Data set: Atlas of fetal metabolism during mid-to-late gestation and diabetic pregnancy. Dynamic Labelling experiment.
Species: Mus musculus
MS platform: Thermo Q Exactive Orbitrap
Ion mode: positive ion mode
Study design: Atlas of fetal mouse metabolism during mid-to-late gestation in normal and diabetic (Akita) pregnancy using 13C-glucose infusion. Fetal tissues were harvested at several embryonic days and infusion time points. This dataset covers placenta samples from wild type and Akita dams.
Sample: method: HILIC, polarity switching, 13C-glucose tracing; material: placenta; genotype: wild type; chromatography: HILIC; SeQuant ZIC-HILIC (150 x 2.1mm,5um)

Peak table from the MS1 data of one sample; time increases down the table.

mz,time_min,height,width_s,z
112.0760,1.01,6.5e3,30,-
234.0889,1.01,2.4e3,67,-
193.0015,1.01,2.2e3,30,-
206.0664,1.07,3.1e3,37,-
380.1724,1.07,2.9e3,40,-
419.9804,1.07,2.3e3,50,-
336.1793,1.12,3.0e3,43,-
112.0953,1.12,2.5e3,27,-
272.2575,1.12,2.4e3,57,-
258.2422,1.12,2.2e3,37,-
194.1365,1.12,1.9e3,27,-
112.1083,1.18,3.5e4,52,-
128.9584,1.18,1.1e4,33,-
253.1790,1.18,3.2e3,33,-
240.1223,1.18,3.0e3,23,-
906.7730,1.18,2.9e3,23,-
173.1362,1.18,2.5e3,74,-
378.8543,1.18,2.3e3,44,-
213.0357,1.18,2.1e3,23,-
112.1258,1.24,4.2e3,23,-
258.9359,1.24,3.5e3,50,-
96.0809,1.24,3.4e3,40,-
100.0396,1.24,3.0e3,70,-
242.1573,1.24,2.8e3,47,-
194.0978,1.24,2.1e3,20,-
212.1091,1.29,3.9e3,27,-
499.8264,1.29,3.8e3,13,-
446.4245,1.29,3.3e3,23,-
447.8484,1.29,2.8e3,20,-
123.0916,1.29,2.5e3,67,-
445.1633,1.29,2.5e3,33,-
240.1700,1.29,2.4e3,17,-
300.1433,1.35,2.3e3,17,-
464.8814,1.35,2.1e3,20,-
404.4334,1.40,5.0e3,20,-
381.8763,1.40,2.6e3,37,-
467.9858,1.46,5.0e3,30,-
507.9779,1.46,3.4e3,27,-
885.5443,1.56,5.6e4,12,-
250.0504,1.56,5.3e4,12,-
383.2163,1.56,4.9e4,96,1
90.0917,1.56,4.6e4,49,-
212.0843,1.56,2.6e4,23,-
213.0937,1.56,1.7e4,13,-
216.0660,1.56,1.3e4,13,-
112.0761,1.56,9.4e3,23,-
193.0945,1.61,5.5e4,12,-
202.1797,1.72,6.1e4,46,-
169.0855,1.91,5.4e4,12,-
183.1014,1.96,4.8e4,9,-
383.2163,1.96,4.7e4,148,-
205.0856,2.01,5.5e4,35,-
186.1122,2.01,5.3e4,9,-
313.1748,2.01,3.9e4,13,-
400.2427,2.01,3.4e4,9,-
86.0968,2.06,7.3e4,35,-
226.1432,2.06,6.8e4,12,-
136.0755,2.06,4.7e4,9,-
172.0965,2.06,4.7e4,29,-
185.1170,2.06,4.4e4,9,-
193.1333,2.06,3.4e4,19,-
158.0809,2.06,2.8e4,13,-
98.0968,2.06,2.8e4,9,-
156.1017,2.11,7.3e4,19,-
193.0944,2.11,6.6e4,26,-
236.0724,2.11,4.8e4,19,-
212.0325,2.11,4.5e4,115,-
212.0841,2.11,4.4e4,35,-
186.1234,2.11,3.9e4,29,-
139.0751,2.11,3.9e4,29,-
125.1072,2.11,2.0e4,151,-
90.0917,2.17,4.8e4,157,-
146.0598,2.17,4.1e4,13,-
292.8754,2.17,3.7e4,36,-
141.1132,2.17,3.4e4,82,-
115.0948,2.17,2.6e4,26,-
112.0873,2.17,2.2e4,86,-
106.0653,2.17,2.1e4,13,-
167.1540,2.17,8.6e3,50,-
255.1446,2.17,7.6e3,13,-
167.0700,2.22,3.8e4,17,-
229.0442,2.22,2.8e4,13,-
251.0258,2.22,1.8e4,13,-
84.0812,2.22,1.0e4,43,-
292.0347,2.22,9.8e3,23,-
212.1087,2.22,9.2e3,20,-
137.0707,2.22,8.1e3,13,-
109.0761,2.22,7.2e3,123,-
198.0522,2.27,7.2e4,13,-
222.0521,2.27,3.5e4,13,-
212.0810,2.27,1.2e4,16,-
334.8647,2.27,8.0e3,30,-
504.8029,2.27,7.0e3,33,-
212.0220,2.27,6.9e3,13,-
105.1106,2.27,5.6e3,26,-
208.1539,2.33,5.9e4,33,-
134.0810,2.33,2.5e4,20,-
120.0556,2.33,1.6e4,13,-
112.0508,2.33,1.3e4,23,-
143.0812,2.33,1.1e4,20,-
173.1282,2.33,8.5e3,20,-
127.0864,2.33,7.0e3,119,-
314.0165,2.33,6.4e3,16,-
117.0699,2.33,6.2e3,106,-
228.9011,2.33,5.7e3,26,-
183.0737,2.33,5.6e3,20,-
187.0961,2.39,8.2e3,20,-
132.1017,2.39,5.3e3,13,-
136.0615,2.44,5.5e4,26,-
169.0605,2.44,1.2e4,30,-
220.1816,2.44,4.2e3,34,-
144.9818,2.49,7.0e4,90,-
124.0868,2.49,3.1e4,20,-
146.9800,2.49,3.1e4,83,-
161.0917,2.49,1.7e4,33,-
121.9661,2.49,1.1e4,33,-
254.1015,2.49,7.0e3,47,-
197.1532,2.49,4.4e3,30,-
130.0861,2.55,7.3e4,33,-
125.0707,2.55,3.2e4,27,-
221.1691,2.55,2.3e4,20,-
265.0783,2.55,8.3e3,24,-
302.3043,2.55,8.2e3,20,-
88.0219,2.61,5.2e4,14,-
123.0486,2.61,3.1e4,17,-
123.0471,2.61,2.1e4,17,-
446.8450,2.61,1.9e4,63,-
123.0453,2.61,1.5e4,14,-
129.9567,2.61,9.7e3,83,-
552.8084,2.61,9.5e3,57,-
125.0820,2.61,7.0e3,50,-
423.9594,2.61,6.7e3,37,-
290.8833,2.61,6.3e3,47,-
663.4505,2.61,4.9e3,44,-
415.2096,2.61,4.8e3,33,-
592.8009,2.61,4.7e3,30,-
127.1227,2.61,3.9e3,20,-
127.0500,2.66,5.1e4,27,-
112.1162,2.66,3.9e4,142,-
113.1092,2.66,2.2e4,20,-
175.0473,2.66,2.1e4,20,-
119.0603,2.66,1.7e4,17,-
79.0416,2.66,1.3e4,17,-
486.8367,2.66,1.2e4,53,-
80.0499,2.66,1.1e4,20,-
362.0219,2.66,9.7e3,53,-
113.0961,2.66,7.4e3,90,-
424.8626,2.66,7.3e3,57,-
402.8808,2.66,6.6e3,60,-
354.2835,2.66,4.7e3,53,-
154.0495,2.72,5.7e4,27,-
136.0389,2.72,4.0e4,24,-
380.8732,2.72,2.8e4,63,-
206.0807,2.72,2.7e4,27,-
170.0921,2.72,2.1e4,33,-
123.0625,2.72,2.1e4,17,-
252.0243,2.72,1.8e4,73,-
112.9798,2.72,1.5e4,126,-
220.1319,2.72,1.3e4,54,-
96.0447,2.72,8.7e3,17,-
112.1250,2.72,6.2e3,73,-
130.9575,2.72,6.0e3,90,-
203.1101,2.72,5.3e3,47,-
467.9856,2.72,4.9e3,40,-
283.1740,2.72,4.6e3,93,-
421.1718,2.72,4.3e3,20,-
168.1016,2.72,4.2e3,77,-
340.8809,2.78,4.7e4,69,-
169.0577,2.78,1.1e4,20,-
357.9883,2.78,1.0e4,40,-
154.0972,2.78,7.6e3,20,-
122.0600,2.78,6.8e3,90,-
97.0399,2.78,6.4e3,13,-
199.9724,2.78,6.0e3,20,-
103.9558,2.78,5.8e3,27,-
80.0250,2.78,4.8e3,83,-
252.1082,2.78,4.2e3,20,-
124.0391,2.84,1.9e4,44,-
147.0761,2.84,1.8e4,24,-
318.2990,2.84,9.7e3,17,-
117.1022,2.84,7.5e3,119,-
226.0815,2.84,5.3e3,24,-
136.1119,2.84,4.0e3,33,-
168.0651,2.89,4.5e4,24,1
150.0546,2.89,3.1e4,24,-
250.0925,2.89,1.5e4,24,-
296.0505,2.89,1.5e4,73,-
317.9960,2.89,8.4e3,66,-
324.9070,2.89,6.8e3,54,-
156.9481,2.89,6.1e3,23,-
270.1325,2.89,4.1e3,23,-
134.0598,2.94,6.1e4,13,-
303.1985,2.94,2.0e4,30,-
254.1165,2.94,1.3e4,27,-
248.1274,2.94,1.3e4,30,-
250.8909,2.94,9.7e3,70,-
258.9357,2.94,8.0e3,67,-
174.1485,2.94,7.8e3,27,-
200.0912,2.94,7.7e3,53,-
346.2210,2.94,6.7e3,46,-
235.0118,2.94,6.3e3,34,-
178.0529,2.94,5.9e3,50,-
227.1019,2.94,5.8e3,60,-
208.9381,2.94,5.6e3,53,-
280.1533,2.94,5.4e3,34,-
143.0393,2.94,5.0e3,43,-
208.1329,2.94,4.8e3,20,-
402.0141,2.94,4.8e3,34,-
238.1066,2.94,4.5e3,30,-
151.0751,2.94,4.4e3,60,-
364.8995,2.94,3.6e3,24,-
95.0607,3.00,4.6e4,105,-
132.0653,3.00,4.2e4,46,-
212.0862,3.00,2.2e4,50,-
171.0761,3.00,1.5e4,37,-
290.1951,3.00,9.4e3,50,-
264.0809,3.00,8.9e3,23,-
109.0319,3.00,8.4e3,14,-
300.1795,3.00,7.8e3,53,-
213.0300,3.00,6.9e3,37,-
256.0581,3.00,5.9e3,90,-
134.0809,3.00,5.8e3,20,-
217.1175,3.00,5.7e3,23,-
245.0259,3.00,4.4e3,17,-
369.0219,3.00,3.9e3,67,-
266.1378,3.06,6.2e4,37,1
202.1069,3.06,4.7e4,30,-
90.0553,3.06,4.6e4,37,-
212.1082,3.06,9.4e3,37,-
245.0582,3.06,8.8e3,40,-
246.1136,3.06,8.3e3,57,-
214.0636,3.06,7.7e3,40,-
188.0372,3.06,7.6e3,33,-
255.1443,3.06,7.1e3,30,-
252.0474,3.06,6.9e3,50,-
182.0478,3.06,5.7e3,23,-
147.0801,3.06,4.9e3,46,-
132.1017,3.06,4.5e3,20,-
214.0684,3.06,4.4e3,30,-
185.0917,3.06,4.3e3,14,-
244.1536,3.11,6.1e4,30,1
319.1641,3.11,2.9e4,33,1
154.0608,3.11,1.8e4,30,-
182.0557,3.11,1.5e4,33,-
215.0477,3.11,1.3e4,40,-
112.1184,3.11,1.3e4,59,-
283.1028,3.11,1.3e4,23,-
162.9974,3.11,1.2e4,20,-
288.1795,3.11,1.2e4,30,-
273.0447,3.11,8.7e3,17,-
206.1172,3.11,8.4e3,26,-
278.1850,3.11,7.9e3,46,-
117.0546,3.11,7.1e3,27,-
150.1121,3.11,5.8e3,40,-
112.1043,3.11,5.7e3,83,-
334.1111,3.11,5.7e3,26,-
156.0651,3.11,5.6e3,63,-
251.0629,3.11,5.5e3,17,-
186.1121,3.11,4.7e3,53,-
186.1848,3.11,4.3e3,67,-
132.0112,3.11,4.1e3,20,-
326.3770,3.17,4.3e4,27,1
192.0862,3.17,2.0e4,40,-
126.0218,3.17,1.6e4,26,-
146.0808,3.17,1.6e4,43,-
305.0845,3.17,1.5e4,27,-
113.0710,3.17,1.5e4,26,-
377.1438,3.17,8.1e3,27,-
237.0863,3.17,6.0e3,20,-
168.0321,3.17,6.0e3,26,-
215.1021,3.17,4.5e3,46,-
120.0656,3.22,2.5e4,46,-
239.1018,3.22,2.1e4,23,-
211.9958,3.22,1.3e4,26,-
310.1638,3.22,1.2e4,43,-
174.0756,3.22,1.1e4,73,-
232.1416,3.22,9.9e3,30,-
631.8010,3.22,9.9e3,17,-
180.0876,3.22,7.9e3,26,-
264.1255,3.22,5.3e3,30,-
314.0164,3.22,4.8e3,49,-
462.1446,3.22,4.7e3,40,-
176.0290,3.22,4.5e3,33,-
186.9117,3.22,4.3e3,33,-
205.1180,3.22,3.7e3,27,-
165.0907,3.22,3.6e3,13,-
113.0346,3.28,4.7e4,26,-
156.9981,3.28,2.8e4,16,-
312.1290,3.28,9.2e3,26,-
294.8724,3.28,6.1e3,63,-
234.0889,3.28,5.8e3,30,-
89.0794,3.28,5.6e3,90,-
227.0285,3.28,5.0e3,16,-
354.2093,3.28,4.1e3,40,-
334.8644,3.28,3.6e3,33,-
120.0759,3.33,1.3e4,13,-
212.0809,3.33,8.7e3,36,-
112.1196,3.33,7.1e3,77,-
415.2097,3.33,4.9e3,33,-
98.9844,3.33,4.6e3,80,-
152.0703,3.33,4.6e3,53,-
157.1220,3.33,3.7e3,40,-
88.0397,3.33,3.2e3,23,-
160.1328,3.39,5.3e4,33,1
80.9483,3.39,1.2e4,53,-
180.0321,3.39,1.0e4,26,-
214.1432,3.39,7.8e3,40,-
231.0835,3.39,7.8e3,23,-
335.1564,3.39,5.4e3,100,-
234.1844,3.39,4.6e3,77,-
120.0557,3.39,3.8e3,23,-
142.0689,3.44,1.1e4,46,-
113.1181,3.44,7.9e3,90,-
373.9715,3.44,5.5e3,26,-
269.1000,3.44,5.4e3,20,-
195.1375,3.44,4.8e3,49,-
179.1256,3.49,5.1e3,50,-
224.0732,3.49,4.9e3,20,-
82.9453,3.49,4.6e3,27,-
195.1125,3.49,4.0e3,13,-
206.0394,3.49,3.8e3,20,-
173.1361,3.49,3.7e3,17,-
87.0557,3.49,3.1e3,20,-
256.1171,3.55,8.0e4,43,1
274.1639,3.55,4.1e4,53,1
275.1093,3.55,9.6e3,33,-
258.1075,3.55,9.3e3,23,-
252.0534,3.55,7.8e3,20,-
361.1380,3.55,7.7e3,17,-
135.0026,3.55,7.7e3,20,-
257.1125,3.55,7.6e3,27,-
350.8335,3.55,5.9e3,30,-
280.0893,3.55,5.5e3,23,-
126.0549,3.55,4.7e3,96,-
206.0889,3.55,4.1e3,73,-
171.1015,3.55,3.6e3,26,-
139.0499,3.61,3.1e4,26,-
111.0554,3.61,1.6e4,139,-
164.0372,3.61,1.2e4,20,-
328.0948,3.61,1.2e4,17,-
226.9039,3.61,1.0e4,63,-
284.8621,3.61,5.1e3,33,-
100.0218,3.61,4.8e3,17,-
421.1715,3.61,4.0e3,20,-
112.1081,3.66,4.1e4,103,-
146.0266,3.66,1.4e4,23,-
139.0421,3.66,5.1e3,17,-
269.9907,3.66,3.1e3,14,-
150.1122,3.72,5.4e4,20,-
74.0605,3.72,3.0e4,16,-
179.0481,3.72,2.7e4,19,-
162.0214,3.72,1.8e4,23,-
192.1014,3.72,1.3e4,37,-
226.0680,3.72,9.3e3,26,-
310.1387,3.72,5.1e3,27,-
153.1383,3.72,4.6e3,56,-
118.0685,3.72,4.2e3,29,-
204.0433,3.77,2.8e4,26,-
126.0660,3.77,2.5e4,30,-
362.0845,3.77,2.2e4,23,-
319.1390,3.77,1.6e4,26,-
114.1187,3.77,1.5e4,139,-
316.0134,3.77,1.4e4,39,-
356.0054,3.77,1.2e4,42,-
121.0283,3.77,1.2e4,20,-
110.0602,3.77,1.1e4,40,-
76.0398,3.77,9.2e3,23,-
112.0758,3.77,8.8e3,43,-
85.0764,3.77,7.4e3,106,-
212.1094,3.77,7.3e3,36,-
137.0589,3.77,6.6e3,29,-
421.9769,3.77,6.6e3,39,-
161.0957,3.77,6.2e3,76,-
136.1117,3.77,6.2e3,33,-
112.0993,3.77,6.1e3,76,-
193.1581,3.77,5.7e3,46,-
118.0499,3.77,5.3e3,16,-
100.0395,3.77,5.2e3,73,-
112.1252,3.77,5.1e3,30,-
167.0830,3.82,7.5e4,16,-
250.0419,3.82,5.8e4,13,-
214.0983,3.82,5.6e4,16,-
158.1227,3.82,5.5e4,26,-
197.9804,3.82,4.4e4,16,-
209.0682,3.82,4.3e4,16,-
230.1379,3.82,4.2e4,40,1
365.2058,3.82,3.8e4,151,-
146.1172,3.82,3.2e4,26,-
206.1017,3.82,2.9e4,26,-
161.0917,3.82,2.8e4,16,-
158.0811,3.82,2.6e4,53,-
119.0685,3.82,2.4e4,16,-
215.0760,3.82,2.2e4,16,-
154.0859,3.82,2.2e4,33,-
115.0632,3.82,2.0e4,19,-
275.0742,3.82,1.9e4,20,-
188.0537,3.82,1.8e4,20,-
184.0602,3.82,1.8e4,19,-
217.1175,3.82,1.7e4,26,-
181.0523,3.82,1.6e4,23,-
